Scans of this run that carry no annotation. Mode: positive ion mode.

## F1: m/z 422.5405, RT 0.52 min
149.014 <1.000>
377.012 <0.761>
167.023 <0.444>
331.951 <0.419>
385.992 <0.342>
375.913 <0.308>
215.002 <0.299>
233.002 <0.291>
131.000 <0.282>
232.917 <0.282>
282.240 <0.282>
274.051 <0.256>
151.021 <0.239>
307.993 <0.239>
210.995 <0.231>
246.919 <0.231>
256.924 <0.231>
285.958 <0.231>
144.072 <0.222>
247.966 <0.222>
420.280 <0.222>
212.918 <0.205>

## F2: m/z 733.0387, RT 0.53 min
622.030 <1.000>
644.006 <0.573>
149.013 <0.392>
377.019 <0.337>
623.038 <0.276>
386.018 <0.251>
397.029 <0.206>
590.065 <0.196>
130.998 <0.191>
562.144 <0.191>
376.431 <0.186>
587.620 <0.171>
115.032 <0.166>
215.927 <0.166>
376.722 <0.166>
86.977 <0.161>
641.510 <0.156>
308.005 <0.151>
645.004 <0.151>
365.899 <0.146>
378.066 <0.146>
435.991 <0.146>

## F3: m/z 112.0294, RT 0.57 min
112.029 <1.000>
93.020 <0.711>
99.020 <0.410>
84.014 <0.202>
106.029 <0.158>
103.023 <0.122>
75.011 <0.065>
97.027 <0.063>
94.013 <0.053>
88.001 <0.048>
98.972 <0.045>
82.980 <0.038>

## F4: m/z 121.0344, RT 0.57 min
96.993 <1.000>
91.052 <0.627>
93.069 <0.577>
88.023 <0.542>
113.009 <0.542>
103.053 <0.441>

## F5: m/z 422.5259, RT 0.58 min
377.021 <1.000>
149.015 <0.680>
274.929 <0.248>
167.025 <0.224>
386.020 <0.176>
289.939 <0.136>
376.990 <0.136>
262.066 <0.120>
346.190 <0.120>
112.994 <0.116>
317.713 <0.116>
156.049 <0.112>
185.037 <0.112>
287.958 <0.112>
130.993 <0.108>
225.952 <0.108>
311.979 <0.108>
351.984 <0.108>
374.336 <0.108>
376.698 <0.108>
245.902 <0.104>
353.966 <0.104>

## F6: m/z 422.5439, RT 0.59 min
377.014 <1.000>
167.022 <0.420>
130.999 <0.320>
289.942 <0.237>
376.919 <0.228>
149.010 <0.219>
265.947 <0.219>
397.018 <0.215>
329.758 <0.192>
281.986 <0.187>
233.030 <0.169>
370.046 <0.155>
377.127 <0.155>
150.079 <0.151>
229.913 <0.151>
274.929 <0.151>
224.057 <0.146>
412.101 <0.146>
374.145 <0.142>
386.031 <0.142>
168.975 <0.132>
223.053 <0.132>

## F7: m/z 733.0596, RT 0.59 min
644.013 <1.000>
622.027 <0.801>
377.017 <0.677>
623.016 <0.224>
167.019 <0.202>
131.003 <0.133>
475.996 <0.130>
602.021 <0.127>
377.221 <0.115>
716.217 <0.106>
603.022 <0.103>
698.001 <0.097>
641.002 <0.091>
376.407 <0.088>
413.975 <0.088>
150.015 <0.085>
178.074 <0.085>
382.230 <0.085>
436.534 <0.085>
450.014 <0.085>
397.033 <0.082>
126.055 <0.079>

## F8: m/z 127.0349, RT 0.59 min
84.959 <1.000>
92.030 <0.367>
102.970 <0.308>
115.024 <0.300>
122.019 <0.258>
108.044 <0.242>
114.006 <0.233>
101.030 <0.217>

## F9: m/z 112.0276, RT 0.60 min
112.029 <1.000>
93.020 <0.522>
99.020 <0.314>
84.016 <0.177>
102.025 <0.162>
92.998 <0.055>
106.029 <0.051>
75.009 <0.044>
85.064 <0.042>
90.946 <0.042>
107.009 <0.036>

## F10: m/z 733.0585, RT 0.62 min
622.032 <1.000>
644.009 <0.905>
377.018 <0.261>
397.032 <0.223>
641.001 <0.180>
623.044 <0.125>
582.025 <0.110>
295.987 <0.103>
376.761 <0.098>
539.996 <0.095>
433.988 <0.090>
168.027 <0.083>
514.498 <0.083>
537.056 <0.083>
422.470 <0.078>
512.894 <0.075>
519.043 <0.075>
645.009 <0.075>
376.861 <0.073>
621.920 <0.073>
671.953 <0.073>
641.511 <0.070>

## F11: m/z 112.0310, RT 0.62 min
112.030 <1.000>
93.021 <0.768>
99.020 <0.481>
82.980 <0.124>
90.013 <0.124>
89.953 <0.083>
106.026 <0.080>
103.023 <0.075>
94.019 <0.052>

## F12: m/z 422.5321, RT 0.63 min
377.016 <1.000>
149.014 <0.854>
386.026 <0.640>
167.023 <0.427>
397.026 <0.427>
131.002 <0.380>
376.288 <0.347>
180.990 <0.307>
397.964 <0.273>
311.830 <0.267>
288.033 <0.253>
112.995 <0.233>
185.126 <0.233>
338.969 <0.233>
311.962 <0.227>
123.977 <0.220>
140.988 <0.213>
227.948 <0.213>
231.999 <0.213>
247.082 <0.207>
119.001 <0.200>
241.065 <0.200>

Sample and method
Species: Homo sapiens
Mass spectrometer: impact
This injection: time: day 0; clinical group: healthy; material: feces; extract: ethanol-water (9:1); method: C18 reverse phase, ESI positive, Maxis Impact HD
Study: Malawi Legume Study
